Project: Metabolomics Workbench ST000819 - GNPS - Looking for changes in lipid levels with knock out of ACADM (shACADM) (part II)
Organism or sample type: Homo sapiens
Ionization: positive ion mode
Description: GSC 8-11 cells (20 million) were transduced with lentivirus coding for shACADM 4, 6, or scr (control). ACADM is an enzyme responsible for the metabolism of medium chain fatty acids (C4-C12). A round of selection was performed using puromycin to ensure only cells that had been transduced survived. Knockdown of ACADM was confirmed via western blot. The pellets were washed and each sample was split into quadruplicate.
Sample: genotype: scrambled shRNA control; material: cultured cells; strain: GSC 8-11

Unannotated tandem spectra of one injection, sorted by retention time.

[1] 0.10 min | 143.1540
Peak m/z	norm. int. (%)
125.097	4
102.089	39
101.105	100
101.006	5
84.079	54
82.997	4
60.046	14
59.061	86

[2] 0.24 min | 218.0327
Peak m/z	norm. int. (%)
201.105	10
200.051	9
200.015	9
183.094	7
159.026	10
158.990	21
158.007	44
139.997	25
98.973	100
54.987	5

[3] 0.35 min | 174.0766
Peak m/z	norm. int. (%)
128.067	100
114.052	23
85.039	4
84.078	8
82.064	7
70.065	11

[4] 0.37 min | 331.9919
Peak m/z	norm. int. (%)
331.990	31
249.986	100
234.013	35

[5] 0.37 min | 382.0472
Peak m/z	norm. int. (%)
382.045	44
300.042	30
300.002	9
284.123	38
249.986	7
234.013	4
225.052	10
218.039	100

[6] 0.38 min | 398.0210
Peak m/z	norm. int. (%)
398.018	43
316.015	31
234.013	100
218.038	12

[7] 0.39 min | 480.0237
Peak m/z	norm. int. (%)
480.023	55
398.020	50
382.047	16
366.976	6
316.016	50
300.040	11
300.002	9
249.988	7
234.013	100
218.040	32

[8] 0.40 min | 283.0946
Peak m/z	norm. int. (%)
283.096	100
265.253	1
265.210	1
265.182	3
265.162	1
265.111	1
247.250	1
227.088	2
223.097	1
223.085	1
219.176	1
213.127	1
209.069	1
209.054	1
207.014	1
201.116	1
201.092	2
200.956	1
195.043	1
181.980	1
180.973	1
171.024	1
163.030	1
162.989	1
139.012	1
119.058	1
114.962	5
112.895	1

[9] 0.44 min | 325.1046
Peak m/z	norm. int. (%)
325.104	100
308.254	2
308.230	1
308.160	1
308.133	1
295.205	1
290.208	2
289.141	2
265.154	1
265.066	1
264.919	1
251.000	1
243.119	2
243.102	1
243.085	3
242.045	2
237.113	1
236.082	1
227.118	2
223.135	4
212.118	5
209.058	3
208.174	2
208.165	4
195.042	2
180.172	2
180.056	4
175.126	1
160.902	15
146.927	1
144.926	2
138.941	1
137.041	1
136.946	1
127.109	1
88.115	4

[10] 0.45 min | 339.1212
Peak m/z	norm. int. (%)
339.120	100
294.902	3
292.117	2
289.340	1
283.096	1
279.128	1
279.084	2
279.055	2
278.955	14
269.128	7
265.092	1
257.142	1
257.129	1
257.095	4
251.172	2
251.108	1
241.081	1
233.156	3
225.061	1
219.013	4
209.080	1
209.058	6
208.133	1
180.055	2
166.040	2
160.903	2
153.091	1
153.028	1
152.018	1
151.072	1
144.926	2
137.058	1
136.975	1
121.105	1
114.962	2
105.068	1

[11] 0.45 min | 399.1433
Peak m/z	norm. int. (%)
399.142	100
381.197	2
339.170	1
339.138	6
339.100	1
339.057	3
338.966	3
338.946	1
325.107	1
317.113	4
317.084	1
317.054	3
316.917	6
316.903	1
311.127	3
311.100	1
301.112	2
300.947	13
299.162	7
293.088	1
269.135	1
269.079	6
237.114	1
235.023	2
234.918	3
234.018	1
218.942	12
199.076	2
180.055	4
153.025	2
144.927	1
139.015	1
136.941	14
121.062	1
119.048	1
57.075	1

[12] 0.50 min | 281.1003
Peak m/z	norm. int. (%)
281.099	100
264.127	3
263.164	10
263.123	3
263.096	3
246.143	4
239.143	8
237.142	4
235.171	6
221.141	24
221.041	4
219.087	3
203.052	18
202.048	11
199.129	4
198.173	3
198.129	3
198.117	3
197.101	4
179.099	3
179.087	4
175.110	3
160.992	3
159.031	5
158.999	4
155.069	2
154.116	3
153.096	3
150.029	4
147.110	5
137.083	13
127.090	4
119.050	13
100.978	5
98.982	4
91.056	4

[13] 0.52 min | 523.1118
Peak m/z	norm. int. (%)
523.111	12
425.135	100

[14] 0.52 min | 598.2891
Peak m/z	norm. int. (%)
598.295	43
425.139	9
212.162	5
212.117	100

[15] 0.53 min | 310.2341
Peak m/z	norm. int. (%)
310.234	100
293.188	19
292.225	3
265.185	3
250.176	62
101.061	3

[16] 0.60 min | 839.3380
Peak m/z	norm. int. (%)
839.340	20
453.167	100
425.136	32

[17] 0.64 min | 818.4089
Peak m/z	norm. int. (%)
818.415	35
432.239	58
415.211	100
404.206	14
387.180	26
281.140	5
119.087	8

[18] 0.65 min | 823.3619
Peak m/z	norm. int. (%)
823.363	60
437.194	100
409.161	33

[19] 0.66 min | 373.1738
Peak m/z	norm. int. (%)
373.176	100
357.212	7
356.108	7
271.938	13
88.113	4
59.063	91

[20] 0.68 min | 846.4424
Peak m/z	norm. int. (%)
846.440	38
432.237	48
415.210	100
281.137	5
119.086	9

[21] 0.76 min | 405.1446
Peak m/z	norm. int. (%)
405.146	16
388.184	100
332.138	5
268.125	8
267.120	4
122.067	7
121.065	12
106.074	9
105.071	21

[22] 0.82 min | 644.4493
Peak m/z	norm. int. (%)
459.281	10
230.248	100

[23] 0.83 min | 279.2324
Peak m/z	norm. int. (%)
279.229	10
261.181	5
219.091	14
219.053	30
219.016	9
205.084	9
201.046	94
173.052	8
171.036	4
159.033	50
158.996	76
149.022	94
98.976	100
88.113	6

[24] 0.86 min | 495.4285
Peak m/z	norm. int. (%)
495.424	100
478.314	1
459.351	1
451.181	2
442.294	1
437.373	22
435.163	2
435.129	3
435.112	3
433.178	2
420.339	1
413.260	3
408.223	3
394.156	1
391.129	3
391.114	2
375.150	5
365.139	3
331.168	1
219.174	1
59.064	9

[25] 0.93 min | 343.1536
Peak m/z	norm. int. (%)
343.156	20
163.075	100
105.033	20

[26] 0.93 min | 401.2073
Peak m/z	norm. int. (%)
401.206	100
384.305	4
384.220	3
366.301	5
350.301	3
341.104	7
296.957	8
281.175	4
89.116	5
88.115	14
88.078	3
59.063	64

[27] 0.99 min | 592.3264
Peak m/z	norm. int. (%)
592.320	100
575.346	2
533.230	2
512.414	42
495.385	15
308.082	2
88.114	16
88.077	2

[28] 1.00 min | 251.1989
Peak m/z	norm. int. (%)
251.197	100
234.208	2
234.161	4
233.197	7
233.191	5
233.118	9
232.954	3
215.178	4
191.157	5
191.136	7
177.053	13
175.146	7
173.129	4
168.064	2
149.101	4
149.060	8
149.024	38
147.114	4
137.095	7
135.115	3
135.082	3
121.105	3
121.029	11
113.093	2
98.978	2
95.094	2
91.051	2
79.058	5
57.072	2
57.036	3

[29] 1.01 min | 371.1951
Peak m/z	norm. int. (%)
371.197	100
312.207	3
275.282	4
268.264	50
111.045	4
59.064	70

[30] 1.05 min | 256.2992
Peak m/z	norm. int. (%)
256.299	100
239.200	2
239.184	1
239.139	25
221.153	2
197.090	2
196.005	3
195.949	1
163.076	21
154.977	7
133.087	3
127.086	2
127.050	1
117.088	1
113.950	5
105.032	4
89.060	2
85.042	2
84.082	1
60.083	3
59.061	1
59.052	1

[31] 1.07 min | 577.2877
Peak m/z	norm. int. (%)
577.291	100
560.378	7
560.297	29
542.289	10
388.289	4
361.273	64
102.057	3
59.063	6

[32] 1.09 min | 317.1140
Peak m/z	norm. int. (%)
317.113	100
300.276	4
300.261	2
300.153	2
299.261	3
282.248	12
281.240	2
274.972	2
264.252	6
259.081	2
257.077	4
256.960	31
246.231	3
236.246	3
218.186	2
196.942	2
196.914	1
154.926	2
136.930	2
118.121	1
98.973	1
95.086	1
81.072	3
59.067	2

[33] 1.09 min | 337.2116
Peak m/z	norm. int. (%)
337.210	58
279.086	5
59.063	100

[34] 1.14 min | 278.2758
Peak m/z	norm. int. (%)
261.248	4
261.182	8
261.139	4
260.163	6
243.124	14
218.070	8
218.036	16
158.996	5
158.013	100
107.071	5
98.977	34

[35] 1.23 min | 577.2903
Peak m/z	norm. int. (%)
577.288	100
560.385	4
560.332	2
560.308	3
542.280	1
534.229	3
518.242	3
456.955	7
436.250	3
414.294	1
391.284	2
388.306	3
388.289	3
361.272	6
361.255	1
285.182	1
202.101	1
164.006	2
133.086	1
102.053	2
59.063	8

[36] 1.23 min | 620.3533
Peak m/z	norm. int. (%)
620.360	100
603.428	1
603.393	5
585.336	2
560.310	7
560.267	2
560.033	1
540.434	1
523.416	2
415.227	3
397.220	2
184.073	2
177.112	2
165.094	1
133.090	1
119.088	3
88.114	11
74.098	1

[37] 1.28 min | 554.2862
Peak m/z	norm. int. (%)
554.284	85
413.265	100

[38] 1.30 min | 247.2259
Peak m/z	norm. int. (%)
230.176	33
230.148	98
230.106	75
229.113	17
212.137	100
187.100	30
184.132	7
170.093	7
170.083	21
169.968	29
136.111	13
129.051	19
124.083	24
123.079	6
104.994	17
102.060	22
95.087	5
59.065	4
59.059	4
56.062	16

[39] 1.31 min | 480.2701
Peak m/z	norm. int. (%)
480.274	59
471.816	9
463.384	5
379.164	7
339.254	100

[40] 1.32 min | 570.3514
Peak m/z	norm. int. (%)
570.357	100
553.422	2
553.375	2
552.350	5
509.206	2
385.211	2
385.199	2
258.120	2
227.202	8
184.074	37
